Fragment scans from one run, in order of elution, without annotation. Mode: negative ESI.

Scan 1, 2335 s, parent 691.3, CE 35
Tall:
335.2,631.1
Medium:
659.2,336.2
Short:
273.1,632.2,317.1,672.3,355.1,229.2,645.1,646.2,643.6,657.2,587.2,613.2,658.4,660.2,673.1,674.2,599.1,671.3,540.2,661.4,447.2,569.3,588.7,622.8

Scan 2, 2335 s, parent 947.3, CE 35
Tall:
903.1,741.1,904.2
Medium:
742.1,723.1
Short:
724.0,929.1,900.9,737.9,609.1,930.2,797.2,898.4,300.9,899.4,591.1,901.6

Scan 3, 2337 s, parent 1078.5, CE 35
Tall:
1032.2
Short:
833.7,1013.6,915.3

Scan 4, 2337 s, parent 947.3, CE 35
Tall:
903.2,741.1,904.2
Medium:
742.1,723.1
Short:
929.1,724.2,738.0,901.3,930.1,609.1,591.3,736.9,301.1,797.1

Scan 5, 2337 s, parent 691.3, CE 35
Tall:
335.1,631.1
Medium:
336.2,659.1,657.1
Short:
317.0,355.1,632.2,273.1,673.1,660.2,645.1,671.0,613.2,274.2,643.6,599.2,614.1,674.2,229.1,622.1,646.2,318.1,672.1,658.1,627.4,647.2,587.2

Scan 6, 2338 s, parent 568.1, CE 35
Tall:
347.9
Medium:
304.0,206.9
Short:
500.8,349.0,522.0,498.4,547.9,522.9,218.9,430.5,322.8,432.5,558.7,521.3,497.2,511.1,507.4,215.1,431.6,524.2,428.7

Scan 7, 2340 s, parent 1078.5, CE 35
Tall:
1032.2
Short:
1030.3

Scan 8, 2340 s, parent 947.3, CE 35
Tall:
903.1,741.1,904.2
Medium:
742.1,723.1
Short:
724.1,929.1,609.0,737.9,930.1,737.0,300.6,797.0,645.3,610.0,901.1,779.7

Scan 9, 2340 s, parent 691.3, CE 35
Tall:
335.0,631.1
Medium:
336.1,632.2,645.1,659.1,657.1
Short:
273.1,660.1,671.1,317.1,645.9,673.0,674.1,613.1,599.2,355.1,672.1,658.1,229.0,639.2,274.1,614.3,615.3,554.6,230.1,646.9,540.0

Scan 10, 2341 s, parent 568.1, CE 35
Tall:
347.8
Medium:
304.2,207.1
Short:
349.0,521.1,219.0,432.9,510.9,521.9,544.7,508.6,524.1,208.1,500.9,522.6,525.3,413.8,270.3,220.8,279.2,496.7

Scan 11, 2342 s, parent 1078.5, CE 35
Tall:
1032.2
Short:
1030.5

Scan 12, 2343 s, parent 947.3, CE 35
Tall:
903.1,741.1,904.1
Medium:
742.0,723.1
Short:
929.0,724.2,609.0,930.2,737.9,898.7,301.0,796.9,901.2,737.2,645.0,900.5,797.9,738.9,609.9,899.7,880.8,918.3,925.5

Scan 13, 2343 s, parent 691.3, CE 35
Tall:
335.1,631.0
Medium:
645.1,657.0,613.3,632.0,659.1,646.0,671.2,317.1,336.1
Short:
658.1,673.3,355.2,273.0,643.8,621.9,674.4,660.1,588.4,672.1,599.5,554.5,647.0,629.0,318.4,230.1,469.2

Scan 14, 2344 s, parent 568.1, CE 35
Tall:
347.9
Medium:
304.1,207.0
Short:
498.7,500.8,219.0,510.7,520.5,483.8,521.2,521.9,499.8,550.5,522.8,431.7,357.0,534.0,348.9,324.9,551.4,160.9,490.1,508.5,306.2,243.1

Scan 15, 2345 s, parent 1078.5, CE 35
Tall:
1032.2
Short:
1030.3,870.2

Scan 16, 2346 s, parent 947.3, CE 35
Tall:
741.1,903.1,904.2,742.2
Medium:
723.1,737.9,902.5
Short:
900.4,930.4,724.1,929.0,901.3,736.0,608.8,928.2,898.4,899.1,737.2,739.0,783.5,879.8,301.1,645.1,591.1,767.3,796.5,722.1,665.4

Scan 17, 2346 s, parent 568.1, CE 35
Tall:
347.9
Medium:
207.1,304.1
Short:
521.9,500.6,498.8,348.9,387.4,520.9,510.9,523.0,511.9,432.4,499.7,544.8,510.0,508.7,413.1,446.7,549.7,483.3,324.8,270.2,305.1,444.5,544.0,323.0,397.2

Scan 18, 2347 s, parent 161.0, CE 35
Tall:
161.0,124.9
Medium:
130.9,125.8
Short:
73.0,98.3,117.0

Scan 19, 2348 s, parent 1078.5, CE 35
Tall:
1032.3
Medium:
1031.7
Short:
1030.3

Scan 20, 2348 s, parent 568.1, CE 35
Tall:
347.9
Medium:
207.0,304.1,521.9
Short:
348.9,219.0,484.5,500.7,498.9,432.4,505.1,499.9,482.7,415.9,478.6,508.9,558.7,430.7,401.0,526.0,483.8

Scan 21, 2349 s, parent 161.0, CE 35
Tall:
161.0,124.8
Medium:
85.0,131.1
Short:
88.7,142.9,116.9,101.8,116.1,83.0,113.0,92.8,92.0,126.0,98.8

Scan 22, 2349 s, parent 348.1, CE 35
Tall:
304.0,207.0,290.9
Medium:
305.0,208.1
Short:
292.8,291.9,306.0,209.1,280.9

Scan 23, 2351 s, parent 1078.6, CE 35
Tall:
1032.3
Short:
1030.2,870.4

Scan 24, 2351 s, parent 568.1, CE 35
Tall:
347.8
Medium:
207.0,304.0
Short:
348.7,522.0,498.9,499.9,305.2,484.6,500.9,430.7,521.3,415.9,381.1,523.2,483.5,559.5,536.7,331.0,549.6,431.6,487.4,219.0,405.9,507.7,186.9,548.1,503.1

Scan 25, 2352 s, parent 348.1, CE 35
Tall:
304.0,207.0
Medium:
290.9,305.0,208.1
Short:
292.9,292.0,306.0,209.1

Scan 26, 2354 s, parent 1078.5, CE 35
Tall:
1032.2
Short:
1030.3,917.3

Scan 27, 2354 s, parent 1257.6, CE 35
Tall:
1032.2,1211.4,1033.4,1034.4
Medium:
1035.3,1210.6,1095.4,1209.3
Short:
931.3,1092.9,870.1,1094.2,932.3,1096.1,1096.7,901.2,1237.9,1146.8,929.4,871.6,934.3,900.4,674.4,1178.2,926.2,1097.8,742.2,1235.0

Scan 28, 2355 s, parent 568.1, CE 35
Tall:
347.9
Medium:
304.1,207.0
Short:
500.8,218.9,499.8,498.5,521.7,243.2,508.6,534.6,533.2,524.7,432.9,323.0,387.3,546.6,319.0,305.5,536.1,415.7

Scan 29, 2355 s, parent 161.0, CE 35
Tall:
160.9,125.0
Short:
130.8,113.0,68.9,89.1,140.8,130.0,85.8,101.1,125.6,115.9,98.9

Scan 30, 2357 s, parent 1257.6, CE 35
Tall:
1032.3,1033.3,1211.2,1034.3
Medium:
1096.5,870.3,871.2,1235.3,1236.4,1209.3,1035.3,1105.7
Short:
1237.3,1095.8,1093.2,1095.1,1213.9,901.1,872.2,900.3,873.0,1192.1,933.1,1208.4,1000.4,729.9,1179.3,1225.5

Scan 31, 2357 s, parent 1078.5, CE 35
Tall:
1032.2
Short:
917.3,1030.3

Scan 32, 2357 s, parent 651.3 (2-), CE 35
Tall:
599.3,628.2,600.3,1211.4
Medium:
1212.3
Short:
593.9,601.4,606.0,514.7,582.5,630.7,604.5,632.8,465.0,1079.3,513.2,621.5,562.0,617.2,899.4,489.3,1080.4,615.3,581.1,1231.3,584.5,603.2,438.1

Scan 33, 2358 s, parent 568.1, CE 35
Tall:
347.8
Medium:
207.0,304.0,521.8
Short:
218.9,550.6,500.8,348.8,387.2,533.2,548.5,416.5,499.8,430.6,551.2,479.5,549.2,484.7,391.0,546.4,433.4,510.8,520.1,509.0,540.6,491.0,527.6,335.0

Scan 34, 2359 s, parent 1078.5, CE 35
Tall:
1032.4
Medium:
1031.7
Short:
917.4,1030.2,742.2,870.5

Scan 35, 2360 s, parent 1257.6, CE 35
Tall:
1032.2,1033.3,1211.3
Medium:
1034.2,1210.7
Short:
1035.3,1095.4,1209.9,1235.8,1235.2,1233.6,1209.0,1036.4,1094.4,1194.7,871.5,1123.4,1222.4,1161.7,1047.9,1236.4,1196.5,1021.1,1237.6,870.4,1131.3,1118.1,901.5

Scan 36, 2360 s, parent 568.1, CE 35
Tall:
347.8
Medium:
304.1,207.0
Short:
521.6,520.6,522.8,508.8,498.6,500.6,430.4,549.2,548.0,406.4,509.9,306.3,532.0,371.1,431.7,503.7,218.8,499.6,488.5,545.0,497.9,417.1

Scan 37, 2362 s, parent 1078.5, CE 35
Tall:
1032.2
Short:
917.2

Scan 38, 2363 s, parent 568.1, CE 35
Tall:
347.9
Medium:
207.1,304.2
Short:
218.9,521.2,349.0,521.8,522.8,322.6,464.9,500.7,293.0,508.6,482.9,416.5,549.6,391.0,524.9,496.9,484.7,405.1

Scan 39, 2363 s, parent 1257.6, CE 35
Tall:
1032.3,1033.4,1034.3
Medium:
1237.8
Short:
1235.2,1210.0,1232.5,1035.3,1047.8,871.4,870.4,1211.1,1036.5,901.4,621.2,1096.1,1255.7,771.3,1183.8,1188.1,1213.1,1143.9,1095.4,931.3,1074.6,832.0,1212.4,1093.6

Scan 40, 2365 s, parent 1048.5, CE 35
Tall:
1002.3
Short:
710.0,668.2,524.9,968.1

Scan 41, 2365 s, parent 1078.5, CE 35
Tall:
1032.4
Medium:
1031.7
Short:
917.4,1030.5,916.8,1034.0,1013.9

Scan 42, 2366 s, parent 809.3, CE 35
Tall:
707.1,708.1
Medium:
725.0
Short:
575.2,285.1,283.9,726.2,593.1,688.9,594.1

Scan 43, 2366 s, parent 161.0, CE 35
Tall:
160.9,124.8
Medium:
131.1,116.8,93.0
Short:
100.8,121.0,115.9,132.9,104.8,98.1,118.1

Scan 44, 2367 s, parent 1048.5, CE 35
Tall:
1002.3
Short:
668.2,710.1

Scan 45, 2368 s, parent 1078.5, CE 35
Tall:
1032.3
Short:
917.3,1030.6

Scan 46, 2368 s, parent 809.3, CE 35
Tall:
707.1
Medium:
708.1
Short:
725.1,575.0,285.1,284.1,726.1,593.1,677.2,659.2,587.2,762.1

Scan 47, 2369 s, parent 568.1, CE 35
Tall:
347.9
Medium:
304.1,207.1
Short:
521.9,218.9,349.0,520.3,522.6,509.4,508.4,521.0,433.0,476.1,482.5,484.6,523.2,525.3,270.2,500.8,483.8,359.4,214.7,498.9,500.0,546.1,475.0,549.3,507.3

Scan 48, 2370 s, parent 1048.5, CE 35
Tall:
1002.3
Short:
668.0,710.1

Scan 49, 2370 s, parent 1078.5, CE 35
Tall:
1032.2
Short:
917.3,1030.2,1000.1,1033.6

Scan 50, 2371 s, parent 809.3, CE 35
Tall:
707.1
Medium:
708.1
Short:
725.1,593.2,284.8,575.2,659.2,726.2,689.1

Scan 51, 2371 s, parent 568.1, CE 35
Tall:
347.8
Medium:
207.0,304.1
Short:
522.1,520.7,500.8,219.0,508.5,498.7,322.7,348.8,525.1,524.3,523.0,328.8,548.1,416.3,549.2,352.6,550.1,432.9,309.0,510.8

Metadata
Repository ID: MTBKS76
